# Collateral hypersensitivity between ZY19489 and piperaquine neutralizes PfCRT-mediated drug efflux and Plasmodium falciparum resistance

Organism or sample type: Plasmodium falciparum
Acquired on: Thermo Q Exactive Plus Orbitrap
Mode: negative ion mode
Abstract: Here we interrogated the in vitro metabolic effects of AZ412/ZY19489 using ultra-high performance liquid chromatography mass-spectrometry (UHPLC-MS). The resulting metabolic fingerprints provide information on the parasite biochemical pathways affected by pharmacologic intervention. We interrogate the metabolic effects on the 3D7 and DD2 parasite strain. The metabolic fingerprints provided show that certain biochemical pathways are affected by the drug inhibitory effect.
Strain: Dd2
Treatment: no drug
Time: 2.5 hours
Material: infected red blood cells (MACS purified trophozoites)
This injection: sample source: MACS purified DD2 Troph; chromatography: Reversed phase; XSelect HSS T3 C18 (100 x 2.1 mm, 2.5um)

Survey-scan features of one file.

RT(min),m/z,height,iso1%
21.32,386.271,1.1e5,-
21.32,257.213,9.0e4,-
21.32,267.233,8.6e4,-
21.32,416.303,8.5e4,-
21.32,466.318,8.5e4,-
21.32,285.244,7.0e4,-
21.32,524.408,6.9e4,-
21.33,343.297,4.0e5,21
21.33,461.378,9.7e4,-
21.33,397.381,9.0e4,-
21.34,431.314,2.0e5,24
21.34,411.360,1.3e5,-
21.34,433.321,1.1e5,-
21.34,281.174,9.0e4,-
21.34,459.232,7.1e4,-
21.35,457.358,1.3e5,43
21.35,484.402,8.1e4,-
21.36,320.200,1.3e5,-
21.37,414.315,3.8e5,-
21.37,424.344,2.7e5,25
21.37,330.229,2.5e5,17
21.37,416.313,1.2e5,-
21.37,379.256,8.2e4,-
21.37,372.276,7.6e4,-
21.37,378.339,7.6e4,-
21.38,335.191,3.1e5,21
21.38,377.259,2.9e5,-
21.38,341.282,1.5e5,-
21.38,465.407,8.9e4,-
21.38,552.475,8.9e4,-
21.38,496.376,8.3e4,-
21.39,271.228,2.2e5,19
21.39,391.254,1.8e5,23
21.39,415.355,1.5e5,-
21.40,323.235,4.7e5,20
21.40,406.225,1.2e5,-
21.40,359.212,8.9e4,-
21.40,442.201,8.8e4,-
21.41,452.303,3.2e5,27
21.41,390.266,2.8e5,27
21.41,428.258,1.8e5,25
21.41,392.282,8.8e4,-
21.41,330.245,7.6e4,-
21.42,373.264,2.3e5,20
21.42,340.250,1.9e5,23
21.43,475.393,6.5e5,29
21.43,495.379,1.8e5,-
21.43,474.397,1.8e5,-
21.43,449.340,1.5e5,29
21.43,519.400,1.4e5,-
21.44,368.329,1.4e5,-
21.44,406.303,9.9e4,-
21.44,414.335,9.5e4,-
21.45,425.303,3.3e5,29
21.45,404.306,3.1e5,-
21.45,424.308,2.9e5,22
21.45,384.277,2.5e5,26
21.45,365.282,1.9e5,20
21.45,364.287,1.1e5,-
21.45,400.263,9.4e4,-
21.45,595.290,6.9e4,-
21.46,378.249,4.2e5,12
21.46,379.298,3.2e5,22
21.46,334.241,2.6e5,14
21.46,377.252,2.1e5,-
21.46,415.274,1.0e5,-
21.46,407.269,8.9e4,-
21.47,478.319,7.8e4,-
21.47,395.365,7.0e4,-
21.48,258.208,1.1e5,-
21.48,367.217,1.1e5,-
21.48,471.417,9.9e4,-
21.48,653.303,9.7e4,-
21.48,381.313,7.3e4,-
21.48,277.229,6.8e4,-
21.49,361.251,4.7e5,21
21.49,401.259,8.9e4,-
21.50,427.355,1.6e5,-
21.50,382.261,1.6e5,26
21.51,483.345,5.9e5,27
21.51,453.335,3.6e5,27
21.51,485.360,3.3e5,26
21.51,429.334,1.5e5,-
21.51,461.317,1.2e5,-
21.51,487.376,7.8e4,-
21.51,610.591,7.6e4,-
21.52,297.244,6.3e5,18
21.52,438.324,9.3e4,-
21.52,393.272,7.4e4,-
21.53,376.263,5.9e5,21
21.53,386.292,3.8e5,25
21.53,299.235,1.8e5,-
21.53,402.266,1.5e5,28
21.54,433.309,5.8e5,20
21.54,443.386,5.7e5,26
21.54,425.340,5.4e5,26
21.54,517.440,2.2e5,27
21.54,469.285,1.8e5,26
21.54,458.269,1.0e5,-
21.54,487.357,1.0e5,-
21.54,477.318,9.0e4,-
21.56,455.314,2.7e5,25
21.56,392.246,1.3e5,-
21.56,457.285,8.7e4,-
21.57,406.261,6.2e5,22
21.57,399.360,3.3e5,23
21.57,771.520,2.0e5,-
21.57,403.297,1.3e5,-
21.58,790.128,1.8e5,42
21.58,510.428,1.1e5,-
21.59,393.313,3.2e5,22
21.59,672.190,2.1e5,38
21.60,632.174,5.6e5,39
21.60,269.213,3.7e5,19
21.60,650.140,2.5e5,39
21.60,644.195,1.8e5,38
21.60,660.169,1.4e5,41
21.60,368.282,1.4e5,-
21.60,511.376,1.4e5,-
21.60,668.172,8.6e4,-
21.60,411.243,7.2e4,-
21.61,471.381,5.0e5,-
21.61,417.221,8.1e4,-
21.62,306.208,4.3e5,19
21.62,531.456,2.0e5,31
21.62,412.392,8.7e4,-
21.62,313.250,8.0e4,-
21.63,477.371,7.8e4,-
21.64,371.329,1.7e5,26
21.64,472.385,1.3e5,-
21.64,472.413,1.2e5,33
21.64,361.272,9.0e4,-
21.64,489.279,7.5e4,-
21.65,299.260,4.4e5,19
21.65,431.313,3.9e5,20
21.65,403.274,2.3e5,-
21.65,407.270,1.8e5,-
21.65,499.340,1.2e5,-
21.65,401.259,8.8e4,-
21.65,405.271,7.0e4,-
21.65,372.313,6.9e4,-
21.66,406.303,1.1e5,-
21.66,512.408,1.0e5,38
21.66,475.295,8.6e4,-
21.66,520.404,8.2e4,-
21.68,404.306,3.4e5,-
21.69,304.229,3.7e5,20
21.69,519.400,3.3e5,-
21.69,518.404,1.7e5,-
21.69,334.241,1.4e5,-
21.69,378.249,1.2e5,-
21.70,474.397,3.8e5,-
21.70,495.379,3.0e5,22
21.70,364.298,6.8e4,-
21.71,467.350,5.9e5,27
21.71,471.345,1.5e5,-
21.71,772.524,9.4e4,-
21.72,445.321,2.3e5,27
21.72,373.264,2.2e5,20
21.72,467.386,1.2e5,-
21.73,457.358,9.7e4,-
21.73,412.319,8.9e4,-
21.75,441.334,2.4e5,24
21.75,495.345,1.3e5,-
21.75,394.333,6.9e4,-
21.76,337.206,4.5e5,19
21.76,443.386,4.3e5,29
21.76,528.475,3.3e5,28
21.76,397.381,3.1e5,27
21.76,395.365,2.6e5,27
21.76,454.355,2.3e5,27
21.76,431.342,1.1e5,-
21.76,746.508,9.1e4,-
21.76,501.355,6.8e4,-
21.77,460.376,2.7e5,23
21.77,441.370,1.7e5,21
21.77,466.318,9.3e4,-
21.77,314.271,8.6e4,-
21.78,448.308,8.9e4,-
21.78,477.311,8.6e4,-
21.78,330.266,7.9e4,-
21.79,416.313,1.7e5,26
21.79,332.224,1.5e5,-
21.79,378.339,1.5e5,-
21.80,414.316,5.7e5,-
21.80,424.344,4.7e5,29
21.80,429.370,1.1e5,-
21.81,466.391,9.3e4,-
21.82,307.195,4.9e5,16
21.82,597.305,1.3e5,33
21.83,401.303,3.9e5,21
21.83,326.271,2.0e5,20
21.83,418.293,1.5e5,-
21.83,537.426,1.5e5,-
21.83,364.287,1.4e5,-
21.83,516.444,1.1e5,-
21.83,344.281,1.0e5,-
21.83,409.272,8.6e4,-
21.83,339.200,6.7e5,19
21.83,517.440,5.0e5,31
21.83,337.287,1.5e5,-
21.83,334.239,1.3e5,-
21.83,349.250,1.2e5,-
21.83,561.447,8.9e4,-
21.83,459.324,8.0e4,-
21.83,663.570,7.7e4,-
21.84,449.352,1.2e5,-
21.84,366.227,1.0e5,-
21.84,540.439,1.0e5,-
21.84,443.350,8.8e4,-
21.85,470.397,4.0e5,29
21.85,346.240,3.8e5,16
21.85,653.303,1.3e5,38
21.85,389.253,9.5e4,-
21.85,345.244,8.8e4,-
21.85,313.239,8.3e4,-
21.86,271.228,3.5e5,17
21.86,390.249,2.2e5,-
21.86,554.455,1.3e5,33
21.86,489.278,9.6e4,39
21.87,357.313,2.3e5,22
21.87,417.334,1.7e5,25
21.87,365.247,1.1e5,-
21.87,473.397,1.1e5,-
21.88,420.277,2.0e5,27
21.89,286.239,3.8e5,19
21.89,459.337,2.1e5,31
21.89,403.319,1.5e5,22
21.89,367.245,8.8e4,-
21.89,487.263,8.3e4,-
21.90,757.669,2.0e5,55
21.91,425.340,4.4e5,24
21.91,855.790,4.1e5,57
21.91,532.419,3.9e5,-
21.91,523.379,3.2e5,23
21.91,745.504,2.0e5,-
21.91,877.772,1.8e5,54
21.91,493.400,1.5e5,21
21.91,485.350,1.4e5,38
21.91,561.407,9.8e4,-
21.91,560.411,9.0e4,-
21.91,570.523,7.8e4,-
21.91,625.337,7.2e4,-
21.92,487.357,9.8e4,-
21.92,503.424,7.6e4,-
21.93,416.284,1.0e5,-
21.93,463.368,7.2e4,-
21.94,449.339,1.4e5,29
21.94,460.290,6.8e4,-
21.95,492.407,2.4e5,34
21.95,441.406,1.1e5,-
21.95,540.402,7.4e4,-
21.96,485.433,1.7e5,29
21.96,442.366,1.7e5,-
21.96,373.272,1.3e5,-
21.96,404.282,7.3e4,-
21.97,381.233,2.5e5,15
21.97,408.277,1.1e5,-
21.97,452.339,8.7e4,-
21.97,453.407,8.5e4,-
21.98,338.271,2.6e5,21
21.98,266.213,1.9e5,19
21.99,339.302,2.5e5,26
21.99,297.244,1.8e5,18
22.00,478.318,1.0e5,-
22.00,425.267,8.7e4,-
22.02,272.224,5.2e5,17
22.02,324.255,1.2e5,-
22.02,379.298,1.0e5,-
22.03,568.507,2.2e5,34
22.03,337.237,1.8e5,19
22.03,361.258,1.6e5,-
22.03,339.291,1.3e5,-
22.03,507.345,1.1e5,-
22.03,500.371,9.9e4,-
22.03,499.340,9.2e4,-
22.04,317.251,5.5e5,17
22.04,509.363,1.4e5,29
22.04,316.255,1.3e5,-
22.04,360.262,6.8e4,-
22.05,483.345,4.5e5,25
22.05,474.397,3.7e5,-
22.05,495.379,3.6e5,25
22.05,433.357,3.4e5,24
22.05,519.400,2.6e5,29
22.05,397.381,1.4e5,26
22.05,518.404,1.3e5,-
22.05,460.377,1.0e5,-
22.05,449.352,8.9e4,-
22.05,827.759,7.2e4,56
22.06,597.306,2.5e5,34
22.06,428.314,2.1e5,19
22.06,443.386,2.0e5,27
22.06,412.308,8.4e4,-
22.07,304.229,6.3e5,21
22.07,459.337,1.9e5,27
22.08,416.302,6.8e4,-
22.09,359.293,1.3e5,-
22.09,459.397,8.1e4,-
22.10,425.259,1.1e5,-
22.11,459.325,8.3e4,-
22.11,393.350,7.9e4,-
22.12,596.575,1.5e5,37
22.12,395.365,8.2e4,-
22.12,465.347,6.8e4,-
22.13,522.285,9.4e4,-
22.14,447.362,7.7e4,-
22.15,431.342,2.1e5,-
22.15,427.319,1.5e5,22
22.15,433.389,1.0e5,-
22.15,340.250,8.5e4,-
22.15,529.342,6.8e4,34
22.16,470.398,2.1e5,25
22.18,382.298,4.6e5,23
22.18,297.244,1.6e5,19
22.18,408.313,1.0e5,-
22.18,790.561,7.7e4,-
22.19,554.491,1.9e5,-
22.21,528.476,1.9e5,31
22.21,552.476,1.5e5,40
22.21,427.355,9.9e4,24
22.22,469.402,3.5e5,26
22.22,521.397,1.8e5,31
22.22,537.392,1.4e5,29
22.23,346.240,1.4e5,24
22.24,501.356,1.8e5,32
22.24,477.311,8.2e4,-
22.25,481.402,2.8e5,27
22.25,406.345,7.8e4,-
22.26,415.355,1.6e5,24
22.26,476.280,1.5e5,25
22.26,500.324,1.0e5,27
22.28,485.361,4.1e5,28
22.28,455.350,3.1e5,27
22.28,431.305,7.5e4,-
22.29,351.222,2.1e5,21
22.33,526.460,2.1e5,33
22.33,478.391,1.5e5,32
22.33,299.260,8.9e4,-
22.34,338.271,2.2e5,21
22.35,492.406,4.1e5,30
22.36,321.211,4.2e5,16
22.37,498.355,1.3e5,26
22.38,533.415,6.7e5,27
22.38,532.419,3.5e5,-
22.38,759.666,1.5e5,53
22.38,625.337,9.4e4,28
22.38,503.424,8.4e4,31
22.38,525.367,6.9e4,-
22.38,560.411,6.9e4,-
22.38,855.790,4.2e5,57
22.38,523.379,3.6e5,27
22.38,877.771,2.4e5,55
22.38,493.400,1.6e5,25
22.38,485.350,1.5e5,26
22.38,561.407,1.0e5,30
22.39,363.222,4.2e5,19
22.39,391.274,4.2e5,21
22.39,783.696,9.9e4,59
22.42,297.244,1.5e5,20
22.43,414.287,2.2e5,-
